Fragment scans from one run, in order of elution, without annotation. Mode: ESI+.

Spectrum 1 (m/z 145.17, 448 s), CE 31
moderate [5-20%] at m/z 86.10 99.08 103.08.
major [>20%] at m/z 85.12 127.04.

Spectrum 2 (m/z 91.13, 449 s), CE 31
minor [<5%] at m/z 72.02.
major [>20%] at m/z 73.11.

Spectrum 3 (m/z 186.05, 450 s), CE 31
moderate [5-20%] at m/z 77.09 95.07 104.07 120.06 123.18 139.09 143.00 151.18 157.12.
major [>20%] at m/z 110.07 167.05 168.23 169.14 169.99.

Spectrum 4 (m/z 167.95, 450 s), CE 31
moderate [5-20%] at m/z 105.08 107.20 109.12 123.20 125.11 126.21 134.94.
major [>20%] at m/z 121.09 122.20 139.09 140.13 149.20 150.04 151.06.

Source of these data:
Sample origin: Rattus norvegicus
Instrument: Thermo Q Exactive Orbitrap
Run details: method: positive mode, reversed phase C18-PFP; material: brain tissue; chromatography: Reversed phase; ACE Excel 2 C18-PFP (100 x 2.1mm, 2um)
Title: Cocaine administration and withdrawal
